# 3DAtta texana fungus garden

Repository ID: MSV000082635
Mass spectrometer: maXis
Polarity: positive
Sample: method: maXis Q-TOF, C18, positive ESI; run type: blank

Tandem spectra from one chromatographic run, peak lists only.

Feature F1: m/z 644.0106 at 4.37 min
(644.010) 1.000
(602.017) 0.225
(603.024) 0.191
(209.115) 0.098
(582.029) 0.090
(641.007) 0.082
(365.207) 0.054
(639.956) 0.053
(191.106) 0.048
(125.051) 0.047
(461.289) 0.044
(162.051) 0.043
(184.978) 0.043
(173.137) 0.041
(602.081) 0.041
(121.103) 0.041
(333.174) 0.039
(557.002) 0.038
(343.180) 0.036
(155.079) 0.035
(313.148) 0.035
(363.951) 0.032

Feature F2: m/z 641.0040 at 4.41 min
(602.023) 1.000
(641.003) 0.184
(603.031) 0.148
(375.939) 0.127
(582.027) 0.123
(307.114) 0.106
(140.964) 0.088
(638.612) 0.087
(240.105) 0.086
(166.950) 0.085
(314.182) 0.085
(540.011) 0.079
(562.035) 0.078
(481.005) 0.075
(100.954) 0.074
(530.841) 0.074
(343.025) 0.072
(518.012) 0.072
(330.985) 0.070
(453.996) 0.063
(621.147) 0.061
(563.000) 0.061

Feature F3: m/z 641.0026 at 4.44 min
(602.025) 1.000
(290.970) 0.161
(562.040) 0.134
(582.017) 0.123
(312.208) 0.113
(362.896) 0.108
(597.229) 0.108
(538.034) 0.104
(515.413) 0.098
(603.013) 0.094
(460.512) 0.092
(249.933) 0.090
(582.836) 0.088
(175.078) 0.087
(589.050) 0.084
(168.010) 0.083
(176.880) 0.080
(339.201) 0.080
(358.799) 0.078
(259.863) 0.077
(518.003) 0.077
(223.080) 0.076

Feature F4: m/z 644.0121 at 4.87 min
(644.015) 1.000
(602.027) 0.424
(603.026) 0.123
(562.014) 0.093
(503.931) 0.079
(604.052) 0.070
(453.982) 0.069
(393.975) 0.067
(116.996) 0.065
(170.861) 0.063
(518.007) 0.062
(537.999) 0.061
(383.278) 0.057
(270.983) 0.053
(394.098) 0.051
(562.137) 0.049
(274.066) 0.048
(353.211) 0.047
(639.975) 0.047
(368.921) 0.046
(413.274) 0.045
(582.481) 0.045

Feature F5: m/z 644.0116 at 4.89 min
(644.011) 1.000
(602.023) 0.393
(518.008) 0.126
(582.028) 0.105
(520.990) 0.079
(288.952) 0.078
(603.018) 0.076
(363.159) 0.066
(160.084) 0.066
(521.981) 0.062
(450.994) 0.059
(319.143) 0.057
(267.015) 0.056
(162.045) 0.055
(583.027) 0.053
(349.346) 0.052
(376.216) 0.052
(232.918) 0.051
(445.010) 0.049
(252.139) 0.048
(420.831) 0.047
(289.000) 0.046

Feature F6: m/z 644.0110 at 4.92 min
(644.015) 1.000
(602.022) 0.381
(640.968) 0.077
(207.011) 0.067
(493.039) 0.062
(522.001) 0.062
(288.924) 0.058
(561.964) 0.058
(186.964) 0.055
(457.021) 0.055
(206.933) 0.054
(288.852) 0.054
(478.989) 0.054
(642.492) 0.052
(188.917) 0.050
(316.708) 0.049
(622.028) 0.049
(360.214) 0.045
(465.181) 0.045
(347.150) 0.044
(177.111) 0.044
(576.008) 0.044

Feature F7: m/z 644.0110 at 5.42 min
(644.015) 1.000
(602.020) 0.285
(603.021) 0.135
(230.087) 0.118
(318.065) 0.101
(140.071) 0.093
(393.965) 0.092
(336.177) 0.084
(309.046) 0.082
(641.009) 0.080
(498.267) 0.075
(181.048) 0.070
(455.984) 0.070
(374.885) 0.067
(405.022) 0.062
(464.821) 0.060
(205.169) 0.059
(331.960) 0.058
(304.844) 0.058
(437.971) 0.057
(471.003) 0.057
(492.925) 0.055

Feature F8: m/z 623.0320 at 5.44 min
(540.006) 1.000
(623.031) 0.998
(477.988) 0.361
(558.017) 0.308
(475.994) 0.235
(455.988) 0.219
(393.971) 0.205
(541.008) 0.143
(331.954) 0.140
(413.974) 0.134
(415.972) 0.129
(351.958) 0.087
(290.926) 0.071
(289.944) 0.063
(457.980) 0.057
(329.958) 0.051
(333.947) 0.047
(395.970) 0.045
(311.945) 0.045
(353.956) 0.044

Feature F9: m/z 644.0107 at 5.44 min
(644.013) 1.000
(602.025) 0.351
(340.750) 0.125
(453.997) 0.116
(575.113) 0.101
(413.015) 0.100
(631.004) 0.095
(511.956) 0.081
(181.088) 0.080
(267.990) 0.079
(453.016) 0.077
(311.932) 0.076
(120.976) 0.074
(236.858) 0.073
(498.002) 0.073
(541.990) 0.073
(550.956) 0.069
(363.184) 0.068
(163.120) 0.067
(542.034) 0.067
(581.387) 0.067
(637.949) 0.065

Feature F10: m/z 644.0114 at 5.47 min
(644.010) 1.000
(602.024) 0.354
(640.996) 0.107
(455.984) 0.106
(603.021) 0.084
(607.111) 0.082
(219.062) 0.080
(133.066) 0.075
(373.968) 0.074
(274.940) 0.074
(578.731) 0.071
(640.377) 0.070
(292.041) 0.069
(583.075) 0.068
(642.076) 0.066
(309.130) 0.058
(464.766) 0.055
(564.732) 0.055
(112.988) 0.054
(540.012) 0.053
(515.902) 0.049
(555.237) 0.048

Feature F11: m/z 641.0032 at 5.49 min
(602.026) 1.000
(603.024) 0.308
(304.151) 0.193
(640.996) 0.182
(477.993) 0.170
(532.570) 0.152
(607.408) 0.152
(262.192) 0.140
(619.979) 0.137
(330.834) 0.133
(415.981) 0.132
(510.175) 0.127
(326.857) 0.125
(564.949) 0.125
(399.242) 0.123
(133.100) 0.118
(449.111) 0.118
(336.946) 0.115
(353.017) 0.115
(397.233) 0.115
(522.855) 0.115
(401.018) 0.112

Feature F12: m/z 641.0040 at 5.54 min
(602.022) 1.000
(603.028) 0.289
(500.783) 0.145
(431.132) 0.140
(480.353) 0.129
(470.000) 0.127
(612.077) 0.119
(347.234) 0.117
(490.019) 0.110
(175.113) 0.104
(444.886) 0.099
(462.718) 0.097
(419.030) 0.096
(336.182) 0.092
(175.056) 0.090
(396.959) 0.090
(176.062) 0.086
(454.027) 0.083
(552.740) 0.080
(559.033) 0.079
(582.036) 0.079
(177.999) 0.077

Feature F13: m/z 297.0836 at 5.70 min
(283.029) 1.000
(281.049) 0.549
(268.002) 0.318
(284.029) 0.266
(225.039) 0.263
(266.022) 0.252
(285.030) 0.242
(265.019) 0.195
(266.997) 0.193
(248.988) 0.142
(216.966) 0.110
(202.876) 0.100
(282.059) 0.095
(211.046) 0.094
(248.897) 0.087
(221.091) 0.080
(229.007) 0.079
(169.034) 0.075
(209.024) 0.073
(280.267) 0.069
(245.228) 0.065
(253.191) 0.065

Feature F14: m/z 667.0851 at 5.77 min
(622.028) 1.000
(540.006) 0.138
(623.029) 0.131
(455.993) 0.049
(478.010) 0.040
(624.035) 0.040
(214.944) 0.036
(342.374) 0.032
(478.974) 0.032

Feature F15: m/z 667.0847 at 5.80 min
(622.026) 1.000
(623.037) 0.144
(540.000) 0.104
(477.987) 0.085
(624.041) 0.045
(541.008) 0.044
(518.851) 0.030

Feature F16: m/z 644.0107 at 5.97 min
(644.012) 1.000
(602.021) 0.140
(603.019) 0.106
(404.174) 0.067
(411.757) 0.067
(321.121) 0.067
(334.812) 0.066
(265.850) 0.060
(432.806) 0.057
(537.992) 0.054
(597.958) 0.053
(323.156) 0.052
(354.747) 0.052
(508.975) 0.051
(204.984) 0.050
(479.972) 0.050
(153.016) 0.049
(623.667) 0.048
(541.998) 0.045
(579.023) 0.045
(416.243) 0.044
(532.159) 0.044

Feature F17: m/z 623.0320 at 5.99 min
(623.031) 1.000
(540.006) 0.893
(477.989) 0.387
(558.016) 0.353
(475.995) 0.248
(393.970) 0.234
(455.986) 0.220
(413.976) 0.166
(415.974) 0.125
(331.954) 0.116
(351.959) 0.103
(541.013) 0.088
(289.943) 0.082
(457.983) 0.063
(329.957) 0.051
(478.988) 0.048
(353.953) 0.047
(125.992) 0.046
(373.963) 0.046
(333.949) 0.045
(416.959) 0.039
(395.965) 0.039

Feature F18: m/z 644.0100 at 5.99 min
(644.015) 1.000
(602.024) 0.176
(415.974) 0.123
(204.962) 0.106
(398.975) 0.100
(275.273) 0.089
(154.078) 0.087
(604.286) 0.082
(537.409) 0.081
(328.990) 0.079
(378.022) 0.073
(165.122) 0.072
(271.064) 0.071
(131.083) 0.070
(563.195) 0.069
(491.364) 0.067
(327.982) 0.065
(356.897) 0.064
(595.962) 0.064
(185.985) 0.063
(419.237) 0.063
(455.983) 0.061

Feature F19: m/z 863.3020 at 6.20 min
(622.030) 1.000
(242.283) 0.305
(623.034) 0.244
(243.284) 0.094
(206.079) 0.076
(479.028) 0.070
(621.877) 0.062
(153.092) 0.061
(624.055) 0.060
(230.047) 0.058
(136.921) 0.055
(846.080) 0.053
(812.145) 0.052
(482.004) 0.049
(442.142) 0.045
(778.037) 0.045
(298.087) 0.043
(351.941) 0.043
(241.775) 0.042
(563.321) 0.042
(634.780) 0.041
(635.635) 0.041

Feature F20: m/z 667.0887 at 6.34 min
(622.029) 1.000
(623.039) 0.143
(540.004) 0.120
(125.995) 0.031
(290.955) 0.031

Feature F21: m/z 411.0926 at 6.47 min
(411.092) 1.000
(227.044) 0.270
(358.060) 0.157
(215.011) 0.142
(225.042) 0.137
(302.050) 0.129
(149.028) 0.106
(187.983) 0.102
(168.052) 0.101
(242.023) 0.096
(321.935) 0.093
(228.039) 0.087
(285.036) 0.086
(226.066) 0.083
(157.097) 0.079
(290.963) 0.079
(233.069) 0.078
(334.858) 0.076
(163.001) 0.072
(176.956) 0.072
(191.178) 0.067
(350.214) 0.065

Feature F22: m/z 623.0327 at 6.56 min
(540.006) 1.000
(623.032) 0.943
(477.988) 0.384
(558.018) 0.307
(393.971) 0.272
(455.987) 0.245
(475.993) 0.243
(415.973) 0.162
(413.976) 0.154
(331.954) 0.133
(541.010) 0.122
(289.941) 0.088
(351.961) 0.085
(287.946) 0.079
(353.957) 0.072
(291.937) 0.067
(478.986) 0.065
(269.936) 0.061
(395.970) 0.049
(329.955) 0.047
(457.990) 0.047
(354.939) 0.041

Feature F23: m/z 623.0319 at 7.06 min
(623.032) 1.000
(540.005) 0.838
(477.989) 0.370
(558.016) 0.268
(393.970) 0.204
(475.992) 0.200
(455.986) 0.182
(415.972) 0.136
(413.976) 0.127
(331.953) 0.118
(541.008) 0.107
(457.985) 0.070
(351.960) 0.066
(478.987) 0.060
(289.942) 0.059
(269.938) 0.056
(291.935) 0.053
(353.953) 0.052
(349.964) 0.049
(333.950) 0.049
(494.002) 0.046
(329.955) 0.043

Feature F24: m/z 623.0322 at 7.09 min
(540.007) 1.000
(623.031) 0.960
(477.988) 0.407
(558.018) 0.307
(393.969) 0.241
(455.988) 0.210
(475.992) 0.191
(541.009) 0.147
(413.974) 0.129
(351.960) 0.122
(415.973) 0.120
(331.952) 0.094
(289.944) 0.073
(287.948) 0.064
(353.955) 0.060
(457.979) 0.060
(309.952) 0.058
(269.937) 0.056
(125.992) 0.048
(329.956) 0.044
(274.933) 0.044
(478.993) 0.041

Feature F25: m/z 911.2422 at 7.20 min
(554.005) 1.000
(555.016) 0.290
(911.251) 0.184
(103.080) 0.130
(133.083) 0.096
(644.092) 0.096
(909.396) 0.086
(220.108) 0.079
(147.102) 0.077
(287.150) 0.075
(686.078) 0.068
(485.288) 0.065
(757.450) 0.065
(875.422) 0.065
(333.910) 0.064
(819.216) 0.063
(545.330) 0.062
(289.172) 0.061
(464.012) 0.061
(791.464) 0.061
(302.919) 0.060
(607.115) 0.059

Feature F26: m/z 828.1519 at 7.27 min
(828.146) 1.000
(273.130) 0.132
(555.021) 0.112
(554.015) 0.111
(330.190) 0.108
(213.100) 0.102
(275.105) 0.098
(286.164) 0.094
(686.016) 0.088
(257.136) 0.087
(357.965) 0.087
(506.994) 0.086
(743.029) 0.086
(203.074) 0.084
(170.085) 0.081
(242.132) 0.081
(292.120) 0.081
(288.161) 0.075
(585.352) 0.075
(597.249) 0.075
(384.073) 0.073
(387.957) 0.072

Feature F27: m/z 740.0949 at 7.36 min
(138.092) 1.000
(128.059) 0.751
(242.135) 0.648
(223.093) 0.611
(130.072) 0.568
(202.085) 0.568
(127.071) 0.530
(185.076) 0.530
(95.085) 0.524
(111.042) 0.519
(559.320) 0.513
(354.749) 0.459
(307.186) 0.448
(387.077) 0.448
(179.137) 0.438
(200.110) 0.427
(374.205) 0.427
(140.070) 0.422
(293.146) 0.411
(166.007) 0.395
(575.385) 0.395
(450.136) 0.389

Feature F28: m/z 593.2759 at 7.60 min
(593.277) 1.000
(533.248) 0.117
(505.232) 0.082
(565.295) 0.081
(534.260) 0.079
(136.007) 0.064
(432.182) 0.060
(552.316) 0.059
(412.201) 0.054
(115.074) 0.053
(177.053) 0.053
(199.148) 0.051
(155.103) 0.047
(447.198) 0.046
(273.176) 0.045
(288.127) 0.045
(327.194) 0.045
(162.051) 0.043
(388.772) 0.043
(513.999) 0.042
(310.310) 0.041
(208.895) 0.040

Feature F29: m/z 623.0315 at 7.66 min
(540.006) 1.000
(623.032) 0.947
(477.987) 0.391
(558.015) 0.303
(393.971) 0.243
(413.977) 0.234
(475.994) 0.214
(455.986) 0.179
(331.953) 0.175
(415.974) 0.174
(541.009) 0.101
(269.937) 0.093
(351.960) 0.070
(291.936) 0.062
(289.944) 0.061
(411.979) 0.055
(457.986) 0.054
(287.948) 0.054
(395.963) 0.053
(125.991) 0.050
(391.969) 0.049
(204.975) 0.041

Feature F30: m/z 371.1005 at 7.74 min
(285.007) 1.000
(267.001) 0.358
(299.061) 0.300
(286.010) 0.230
(268.976) 0.216
(281.054) 0.204
(303.021) 0.120
(168.056) 0.109
(287.004) 0.099
(300.065) 0.096
(268.003) 0.093
(304.023) 0.089
(283.027) 0.085
(331.231) 0.069
(301.055) 0.066
(356.070) 0.062
(355.064) 0.058
(269.977) 0.057
(167.060) 0.051
(340.027) 0.049
(169.033) 0.043
(191.049) 0.042

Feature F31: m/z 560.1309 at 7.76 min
(560.131) 1.000
(227.035) 0.319
(223.070) 0.224
(225.060) 0.206
(355.068) 0.180
(356.068) 0.144
(117.136) 0.132
(209.028) 0.130
(228.048) 0.123
(359.066) 0.111
(285.997) 0.103
(285.006) 0.102
(226.059) 0.097
(135.082) 0.093
(427.156) 0.093
(358.070) 0.090
(301.058) 0.082
(225.860) 0.079
(270.972) 0.078
(357.061) 0.074
(388.865) 0.074
(265.855) 0.073

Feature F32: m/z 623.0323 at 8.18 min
(623.030) 1.000
(540.006) 0.990
(477.991) 0.515
(558.018) 0.361
(475.995) 0.257
(393.970) 0.246
(455.991) 0.212
(331.957) 0.191
(415.973) 0.163
(413.979) 0.159
(541.008) 0.149
(351.958) 0.137
(457.981) 0.098
(289.942) 0.094
(478.985) 0.078
(391.971) 0.064
(287.944) 0.058
(353.962) 0.057
(395.963) 0.053
(329.956) 0.050
(247.932) 0.049
(373.962) 0.048

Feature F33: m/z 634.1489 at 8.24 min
(634.151) 1.000
(357.066) 0.284
(356.071) 0.184
(358.071) 0.161
(301.063) 0.130
(225.060) 0.120
(287.008) 0.113
(300.066) 0.105
(223.063) 0.103
(355.069) 0.101
(302.057) 0.101
(285.010) 0.100
(227.039) 0.086
(299.065) 0.080
(359.065) 0.077
(286.011) 0.076
(361.028) 0.071
(362.029) 0.064
(226.044) 0.059
(374.094) 0.056
(224.069) 0.055
(169.055) 0.053

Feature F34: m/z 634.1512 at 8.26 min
(634.150) 1.000
(357.067) 0.286
(358.071) 0.155
(227.042) 0.154
(224.064) 0.150
(356.073) 0.142
(302.062) 0.138
(355.071) 0.125
(287.007) 0.124
(225.062) 0.108
(301.056) 0.104
(359.063) 0.094
(299.062) 0.090
(285.008) 0.086
(300.059) 0.085
(226.042) 0.078
(305.022) 0.076
(362.025) 0.072
(167.057) 0.064
(223.065) 0.064
(283.048) 0.063
(288.009) 0.061

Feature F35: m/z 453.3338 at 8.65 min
(187.037) 1.000
(310.313) 0.109
(202.091) 0.091
(453.327) 0.089
(182.129) 0.086
(338.179) 0.082
(187.179) 0.079
(404.400) 0.078
(433.264) 0.068
(210.054) 0.065
(271.319) 0.063
(205.044) 0.062
(224.149) 0.062
(304.128) 0.062
(271.019) 0.060
(198.187) 0.059
(218.943) 0.059
(434.400) 0.058
(188.034) 0.056
(191.105) 0.055
(155.101) 0.053
(170.147) 0.048

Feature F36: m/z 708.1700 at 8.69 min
(708.170) 1.000
(357.068) 0.325
(356.072) 0.234
(301.059) 0.181
(300.062) 0.174
(299.062) 0.163
(358.066) 0.154
(361.026) 0.152
(223.066) 0.120
(355.069) 0.113
(224.065) 0.100
(360.035) 0.099
(225.046) 0.094
(431.088) 0.092
(373.096) 0.089
(167.054) 0.087
(359.070) 0.083
(302.063) 0.081
(285.008) 0.078
(226.046) 0.075
(359.026) 0.075
(287.003) 0.067

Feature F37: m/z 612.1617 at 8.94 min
(299.061) 1.000
(223.063) 0.764
(355.071) 0.676
(225.043) 0.621
(281.048) 0.264
(285.010) 0.261
(300.063) 0.234
(224.062) 0.198
(356.065) 0.131
(301.056) 0.118
(357.060) 0.113
(266.994) 0.108
(227.033) 0.101
(282.284) 0.088
(286.998) 0.082
(609.351) 0.080
(226.040) 0.078
(373.083) 0.072
(167.057) 0.070
(288.017) 0.064
(283.052) 0.060
(107.085) 0.052

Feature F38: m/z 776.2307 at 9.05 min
(355.070) 1.000
(299.061) 0.531
(359.027) 0.408
(223.064) 0.317
(371.101) 0.307
(356.069) 0.299
(429.087) 0.263
(285.010) 0.198
(300.060) 0.173
(357.068) 0.166
(360.028) 0.146
(225.043) 0.137
(281.050) 0.127
(372.102) 0.118
(430.087) 0.102
(373.087) 0.100
(297.083) 0.092
(445.121) 0.089
(167.055) 0.083
(341.016) 0.081
(361.024) 0.074
(431.085) 0.073

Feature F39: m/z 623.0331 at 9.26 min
(623.032) 1.000
(540.007) 0.849
(558.015) 0.392
(477.991) 0.360
(393.972) 0.294
(475.994) 0.260
(413.979) 0.220
(455.990) 0.188
(331.953) 0.179
(415.973) 0.157
(541.008) 0.136
(289.949) 0.122
(353.955) 0.090
(351.957) 0.088
(457.981) 0.086
(416.974) 0.066
(291.933) 0.061
(329.958) 0.057
(373.969) 0.055
(621.419) 0.053
(371.968) 0.051
(478.984) 0.048

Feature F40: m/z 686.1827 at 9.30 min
(223.064) 1.000
(299.062) 0.973
(355.070) 0.909
(225.045) 0.490
(429.088) 0.380
(356.069) 0.283
(281.050) 0.270
(359.027) 0.260
(285.008) 0.257
(224.063) 0.232
(357.069) 0.212
(301.060) 0.210
(300.062) 0.209
(371.103) 0.204
(297.081) 0.155
(373.085) 0.128
(286.007) 0.114
(282.050) 0.106
(226.041) 0.102
(227.036) 0.095
(303.018) 0.090
(430.087) 0.072

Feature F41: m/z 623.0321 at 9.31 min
(623.035) 1.000
(540.008) 0.991
(477.990) 0.314
(558.013) 0.248
(393.971) 0.238
(476.002) 0.192
(455.992) 0.164
(413.977) 0.161
(351.959) 0.101
(415.978) 0.098
(541.003) 0.096
(331.950) 0.092
(247.936) 0.076
(289.940) 0.074
(285.011) 0.072
(457.982) 0.063
(373.966) 0.059
(355.070) 0.053
(274.931) 0.052
(245.939) 0.048
(204.976) 0.047
(290.932) 0.044

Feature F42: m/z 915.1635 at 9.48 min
(855.206) 1.000
(857.207) 0.788
(856.205) 0.764
(858.202) 0.364
(859.216) 0.135
(915.155) 0.053
(857.099) 0.042
(860.223) 0.039
(855.085) 0.036
(241.144) 0.032

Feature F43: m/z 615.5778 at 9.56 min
(615.584) 1.000
(157.124) 0.078
(190.102) 0.070
(613.479) 0.066
(283.124) 0.065
(124.115) 0.064
(231.167) 0.060
(349.161) 0.059
(316.119) 0.057
(433.207) 0.054
(441.270) 0.054
(613.307) 0.054
(176.065) 0.052
(192.110) 0.049
(402.231) 0.049
(320.758) 0.047
(329.071) 0.047
(530.722) 0.047
(222.960) 0.047
(294.085) 0.047
(612.326) 0.046
(557.302) 0.043

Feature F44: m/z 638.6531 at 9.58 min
(310.311) 1.000
(311.310) 0.467
(309.326) 0.396
(327.337) 0.372
(328.338) 0.193
(593.600) 0.139
(338.329) 0.068
(575.580) 0.067
(594.599) 0.059
(395.201) 0.044
(302.799) 0.042
(583.526) 0.042
(597.426) 0.042
(312.342) 0.041
(593.650) 0.041
(203.179) 0.041
(288.177) 0.040
(315.327) 0.039
(525.436) 0.038
(329.338) 0.037
(407.377) 0.037
(198.857) 0.036

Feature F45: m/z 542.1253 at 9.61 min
(542.121) 1.000
(301.058) 0.578
(302.060) 0.435
(300.061) 0.258
(167.056) 0.220
(283.051) 0.205
(299.062) 0.205
(303.059) 0.185
(418.035) 0.183
(284.045) 0.152
(282.050) 0.127
(169.053) 0.122
(346.974) 0.121
(347.973) 0.116
(417.032) 0.087
(225.043) 0.078
(168.065) 0.076
(363.021) 0.074
(150.044) 0.071
(149.047) 0.071
(419.034) 0.065
(226.044) 0.062

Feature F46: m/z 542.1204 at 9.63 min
(542.121) 1.000
(301.060) 0.708
(302.061) 0.582
(300.065) 0.419
(167.055) 0.318
(303.056) 0.317
(283.048) 0.306
(299.061) 0.249
(418.036) 0.231
(168.054) 0.167
(225.045) 0.167
(169.052) 0.163
(282.057) 0.128
(284.049) 0.125
(347.973) 0.124
(361.026) 0.122
(170.048) 0.115
(346.979) 0.113
(419.037) 0.107
(417.033) 0.106
(362.031) 0.104
(149.047) 0.092

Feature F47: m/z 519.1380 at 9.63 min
(299.061) 1.000
(167.057) 0.434
(344.976) 0.275
(281.051) 0.136
(300.065) 0.127
(226.043) 0.126
(415.035) 0.120
(359.032) 0.096
(416.021) 0.096
(301.073) 0.094
(239.093) 0.089
(345.974) 0.088
(324.990) 0.075
(149.043) 0.065
(283.028) 0.058
(346.975) 0.057
(218.079) 0.056
(451.337) 0.055
(162.046) 0.053
(184.896) 0.052
(282.047) 0.052
(317.174) 0.052

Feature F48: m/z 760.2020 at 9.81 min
(355.071) 1.000
(299.063) 0.464
(429.085) 0.416
(223.061) 0.348
(285.009) 0.278
(359.026) 0.262
(281.048) 0.222
(225.041) 0.208
(356.073) 0.202
(224.068) 0.184
(357.063) 0.162
(300.064) 0.139
(341.019) 0.132
(287.010) 0.125
(371.096) 0.123
(757.516) 0.112
(286.012) 0.105
(706.178) 0.095
(349.078) 0.088
(226.046) 0.084
(360.025) 0.084
(297.093) 0.083

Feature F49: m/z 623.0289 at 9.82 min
(623.036) 1.000
(540.011) 0.867
(477.988) 0.352
(455.996) 0.201
(558.021) 0.190
(475.992) 0.165
(393.982) 0.127
(289.940) 0.117
(541.023) 0.096
(415.978) 0.088
(349.966) 0.087
(292.923) 0.084
(353.949) 0.079
(331.955) 0.078
(621.431) 0.077
(520.002) 0.069
(479.001) 0.066
(377.277) 0.064
(266.931) 0.064
(288.933) 0.063
(141.096) 0.061
(109.099) 0.058

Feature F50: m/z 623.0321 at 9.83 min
(540.011) 1.000
(623.034) 0.951
(477.986) 0.538
(475.998) 0.383
(331.949) 0.234
(541.026) 0.180
(455.999) 0.172
(393.970) 0.163
(558.024) 0.129
(333.949) 0.118
(413.983) 0.107
(353.960) 0.102
(125.990) 0.100
(371.966) 0.098
(415.986) 0.094
(602.029) 0.085
(287.945) 0.082
(269.939) 0.080
(290.929) 0.076
(373.965) 0.073
(312.960) 0.073
(540.984) 0.071

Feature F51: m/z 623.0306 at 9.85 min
(623.031) 1.000
(540.005) 0.963
(477.985) 0.602
(393.971) 0.365
(558.010) 0.277
(541.009) 0.273
(475.999) 0.259
(455.986) 0.243
(413.970) 0.199
(331.954) 0.193
(457.981) 0.187
(415.975) 0.167
(351.954) 0.158
(476.998) 0.123
(254.916) 0.113
(394.979) 0.111
(479.005) 0.108
(395.965) 0.090
(111.080) 0.080
(288.989) 0.079
(289.948) 0.074
(208.965) 0.073

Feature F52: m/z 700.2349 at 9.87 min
(355.070) 1.000
(299.061) 0.242
(300.062) 0.237
(285.009) 0.223
(356.067) 0.199
(281.047) 0.162
(371.099) 0.154
(223.072) 0.116
(303.021) 0.088
(357.063) 0.076
(283.046) 0.070
(373.086) 0.065
(429.086) 0.060
(282.048) 0.058
(286.012) 0.058
(599.495) 0.056
(372.094) 0.052
(268.001) 0.047
(183.102) 0.046
(641.393) 0.046
(141.051) 0.045
(121.058) 0.045

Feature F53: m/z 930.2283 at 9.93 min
(930.228) 1.000
(357.067) 0.994
(355.069) 0.925
(356.070) 0.739
(299.063) 0.444
(359.029) 0.428
(431.086) 0.423
(373.099) 0.388
(371.102) 0.380
(361.027) 0.363
(301.061) 0.337
(358.068) 0.326
(372.102) 0.320
(430.089) 0.307
(360.026) 0.256
(429.089) 0.251
(223.064) 0.249
(300.061) 0.211
(374.098) 0.194
(432.085) 0.182
(167.056) 0.163
(447.119) 0.157

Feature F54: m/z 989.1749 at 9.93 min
(929.226) 1.000
(930.224) 0.878
(931.225) 0.786
(932.231) 0.572
(933.219) 0.170
(934.227) 0.080
(433.074) 0.031

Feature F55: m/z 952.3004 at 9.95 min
(541.117) 1.000
(542.119) 0.652
(543.124) 0.581
(355.069) 0.537
(433.082) 0.308
(299.059) 0.305
(429.087) 0.299
(467.105) 0.241
(468.105) 0.236
(359.026) 0.226
(430.088) 0.214
(371.104) 0.211
(434.102) 0.207
(356.066) 0.201
(616.130) 0.198
(617.141) 0.197
(361.020) 0.189
(615.138) 0.162
(357.066) 0.146
(297.074) 0.144
(341.011) 0.129
(507.093) 0.129

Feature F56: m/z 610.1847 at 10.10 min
(355.070) 1.000
(285.012) 0.459
(299.061) 0.412
(239.098) 0.378
(356.071) 0.355
(357.064) 0.222
(415.035) 0.199
(281.050) 0.195
(167.055) 0.184
(225.042) 0.173
(418.989) 0.153
(221.085) 0.117
(300.060) 0.111
(310.314) 0.096
(268.973) 0.095
(287.009) 0.091
(267.004) 0.088
(344.981) 0.088
(419.997) 0.079
(240.099) 0.079
(402.984) 0.076
(416.035) 0.072

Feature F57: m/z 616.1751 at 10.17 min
(357.068) 1.000
(358.069) 0.809
(356.072) 0.771
(239.096) 0.661
(241.091) 0.510
(287.005) 0.465
(299.061) 0.445
(300.062) 0.442
(285.007) 0.435
(301.058) 0.419
(288.006) 0.415
(167.055) 0.375
(240.095) 0.331
(375.081) 0.311
(422.990) 0.287
(168.056) 0.267
(286.009) 0.256
(359.064) 0.243
(355.065) 0.238
(402.983) 0.227
(302.061) 0.225
(169.053) 0.208

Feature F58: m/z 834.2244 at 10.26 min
(355.072) 1.000
(299.060) 0.534
(373.083) 0.361
(371.098) 0.332
(225.044) 0.321
(285.001) 0.248
(359.030) 0.244
(223.062) 0.203
(281.054) 0.195
(429.090) 0.184
(300.062) 0.160
(286.007) 0.138
(360.036) 0.131
(356.073) 0.123
(430.101) 0.122
(467.010) 0.098
(312.120) 0.095
(415.055) 0.092
(328.107) 0.090
(663.307) 0.086
(344.973) 0.084
(446.119) 0.081

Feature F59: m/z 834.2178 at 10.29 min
(355.068) 1.000
(223.065) 0.533
(429.089) 0.434
(356.065) 0.271
(359.029) 0.257
(224.066) 0.246
(371.096) 0.220
(300.062) 0.178
(225.049) 0.163
(299.078) 0.131
(299.055) 0.129
(281.051) 0.117
(298.080) 0.111
(360.024) 0.109
(226.042) 0.109
(303.013) 0.099
(297.087) 0.094
(373.102) 0.093
(430.092) 0.089
(207.035) 0.088
(373.079) 0.083
(563.095) 0.080

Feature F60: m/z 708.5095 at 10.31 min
(495.264) 1.000
(551.326) 0.993
(607.388) 0.832
(663.452) 0.627
(496.267) 0.332
(608.394) 0.312
(552.330) 0.301
(664.457) 0.291
(439.202) 0.222
(609.396) 0.086
(440.205) 0.080
(497.270) 0.076
(665.459) 0.062
(553.335) 0.060
(383.142) 0.032
